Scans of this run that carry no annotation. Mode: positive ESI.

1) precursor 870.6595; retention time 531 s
strong (>30%): 593.2746 870.6602
medium (5-30%): 262.1269 362.1893 533.2518 534.2570 592.2671 594.2803 595.2817 616.3955
weak (<5%): 210.1317 489.2895 516.3986 616.4575

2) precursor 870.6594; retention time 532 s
strong (>30%): 593.2749 594.2803 870.6574
medium (5-30%): 262.1272 533.2535 534.2595 592.2650 595.2841
weak (<5%): 210.1318 362.1843 489.2916 616.3859 616.4541 617.4064

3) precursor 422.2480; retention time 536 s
strong (>30%): 114.0999
medium (5-30%): 85.0570 115.1050 160.1091 237.0960 419.2776 422.2507
weak (<5%): 137.0319

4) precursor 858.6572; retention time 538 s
strong (>30%): 858.6593
medium (5-30%): 210.1316 262.1342 362.1842 604.4485 616.3875
weak (<5%): 489.3197

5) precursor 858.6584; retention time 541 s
strong (>30%): 858.6570
medium (5-30%): 210.1319 262.1286 616.3942 617.3928 731.5703

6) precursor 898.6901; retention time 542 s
strong (>30%): 898.6897
medium (5-30%): 602.3773
weak (<5%): 226.9371 248.1068 262.1240 362.1848 475.2821 541.2221

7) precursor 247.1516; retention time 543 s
strong (>30%): 124.0604 148.0633
medium (5-30%): 107.0335 125.0630 165.0927
weak (<5%): 83.0296 189.0947

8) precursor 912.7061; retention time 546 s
strong (>30%): 912.7078
medium (5-30%): 262.1254 639.2846 910.6884
weak (<5%): 227.1263 362.1858 479.2700 489.2811 503.2418 579.2676 607.2584 616.3853 658.4985 659.5151 885.5487 886.5701

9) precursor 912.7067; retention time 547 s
strong (>30%): 912.7057
medium (5-30%): 910.6903
weak (<5%): 196.9756 210.1293 262.1264 263.1283 352.1677 362.1864 479.2842 489.2886 579.2599 607.2523 616.3958 617.3927 639.2757 658.5042 785.5933 885.5533

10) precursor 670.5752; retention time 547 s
strong (>30%): 374.2589 670.5761
medium (5-30%): 375.2629 668.5683
weak (<5%): 137.0326 158.9445 165.0317 226.9321 372.2469 376.2644 667.4012

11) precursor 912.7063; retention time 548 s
strong (>30%): 912.7057
medium (5-30%): 262.1269 362.1861 616.3966 910.6951
weak (<5%): 210.1297 225.0586 226.9333 263.1282 352.1612 363.1973 474.2906 479.2807 489.2870 490.2846 503.2385 552.2719 558.4489 579.2556 606.2466 607.2446 614.3760 617.3976 618.4093 639.2759 658.5078 659.5107 757.5826 785.5979 885.5703 886.5642

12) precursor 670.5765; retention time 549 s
strong (>30%): 374.2593 670.5759
medium (5-30%): 375.2584 668.5629
weak (<5%): 158.9413 167.0433 196.9743 283.2488 295.1361 372.2407 667.5934 668.6642

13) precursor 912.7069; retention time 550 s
strong (>30%): 912.7064
medium (5-30%): 262.1274 910.6887
weak (<5%): 210.1310 263.1345 352.1656 362.1853 487.2812 489.2875 558.4581 565.2561 579.2440 607.2816 616.3922 617.3911 639.2815 640.2808 658.5153 757.5719 785.6071 786.6057 858.5733 885.5612

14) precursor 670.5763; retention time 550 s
strong (>30%): 374.2587 670.5753
medium (5-30%): 375.2607
weak (<5%): 64.9422 196.9744 248.1863 267.1034 284.2540 376.2617 388.2831 668.5569 668.6079

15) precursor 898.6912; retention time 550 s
strong (>30%): 898.6888
medium (5-30%): 262.1268 602.3784
weak (<5%): 248.1088 338.1467 352.1643 362.1867 475.2740 603.3878 771.5823

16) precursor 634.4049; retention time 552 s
strong (>30%): 225.0572 352.1642 479.2685 634.4030
medium (5-30%): 210.1309 226.0606 232.1153 353.1674 480.2718
weak (<5%): 100.0836 124.9936 156.1160 158.9423 211.1350 250.1271 312.1742 377.2374 632.6099

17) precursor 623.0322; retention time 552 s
strong (>30%): 477.9849 540.0037 558.0154 623.0319
medium (5-30%): 289.9336 291.9231 331.9469 351.9481 393.9636 413.9676 415.9645 455.9839 457.9764 475.9881 541.0064
weak (<5%): 269.9240

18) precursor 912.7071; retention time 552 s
strong (>30%): 912.7058
medium (5-30%): 262.1262 910.6971
weak (<5%): 210.1334 263.1320 362.1829 363.1801 474.2985 479.2676 489.2876 558.4515 579.2604 607.2495 616.3921 617.3926 639.2855 658.4980 659.4998 758.5740 785.6008 885.5582 886.5772 909.5624

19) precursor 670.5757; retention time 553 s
strong (>30%): 374.2604 670.5744
weak (<5%): 158.9412 196.9737 248.1823 311.2921 375.2650 667.4095 667.6824 668.5413 668.6992

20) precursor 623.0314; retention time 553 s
strong (>30%): 477.9852 540.0044 558.0156 623.0311
medium (5-30%): 289.9308 291.9254 331.9423 351.9516 353.9454 393.9629 413.9693 415.9663 455.9822 457.9819 475.9892 541.0066
weak (<5%): 287.9351 290.9164 333.9400 349.9571 478.9922 559.0166

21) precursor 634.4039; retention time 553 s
strong (>30%): 225.0570 352.1641 634.4039
medium (5-30%): 210.1302 232.1139 353.1655 479.2695 480.2703
weak (<5%): 90.9450 107.9394 124.9943 132.9622 156.1188 158.9398 211.1327 226.0589 250.1266 632.5767

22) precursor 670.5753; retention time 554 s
strong (>30%): 374.2596 670.5766
medium (5-30%): 375.2623
weak (<5%): 196.9727 283.2520 311.2849 390.3263 667.4002

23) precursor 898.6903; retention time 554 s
strong (>30%): 898.6897
medium (5-30%): 602.3719
weak (<5%): 158.9419 210.1328 248.1115 262.1298 352.1640 362.1817 475.2888 603.3893 644.4995 743.5677 771.5901

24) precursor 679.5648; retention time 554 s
strong (>30%): 679.5648
medium (5-30%): 401.2603
weak (<5%): 258.1801 398.4038 471.4238 552.4826 677.6215

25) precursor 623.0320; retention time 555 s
strong (>30%): 477.9856 540.0036 623.0317
medium (5-30%): 289.9309 331.9435 351.9515 393.9631 413.9717 415.9655 455.9830 475.9914 541.0056 558.0153
weak (<5%): 269.9252 290.9137 329.9481 333.9426 353.9469 373.9576 395.9552 457.9789 478.9873 559.0202

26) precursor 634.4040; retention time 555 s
strong (>30%): 225.0567 352.1629 479.2705 634.4059
medium (5-30%): 156.1149 210.1316 232.1156 480.2728
weak (<5%): 124.9950 209.0612 226.0609 251.1159 312.1716 353.1678 365.1989

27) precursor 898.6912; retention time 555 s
strong (>30%): 898.6916
medium (5-30%): 602.3804
weak (<5%): 248.1099 262.1292 362.1820 391.0517 475.2830 577.3141

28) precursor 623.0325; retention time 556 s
strong (>30%): 477.9846 540.0034 558.0154 623.0317
medium (5-30%): 289.9310 331.9438 351.9489 393.9643 413.9702 415.9656 455.9825 475.9901 541.0068
weak (<5%): 269.9245 290.9165 395.9596 457.9807 478.9800

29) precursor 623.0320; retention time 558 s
strong (>30%): 477.9844 540.0035 623.0316
medium (5-30%): 289.9300 331.9435 351.9518 393.9631 413.9713 415.9653 455.9822 457.9781 475.9895 541.0070 558.0148
weak (<5%): 290.9156 329.9476 353.9464 373.9545 395.9612

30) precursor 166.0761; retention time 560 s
strong (>30%): 124.0603
medium (5-30%): 83.0286 107.0330 123.0628 125.0634 148.0618
weak (<5%): 80.0165 108.0347

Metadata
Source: Moorena bouillonii
MS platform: impact HD
Material: cyanobacterial biomass
Extract: dichloromethane-methanol (2:1)
Setting: Palmyra Atoll
Shrimp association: shrimp
Latitude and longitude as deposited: 5.90 N, 162.12 W
Data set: Moorena bouillonii extracts
Tags: Cyanobacterium, Moorena bouillonii
MassIVE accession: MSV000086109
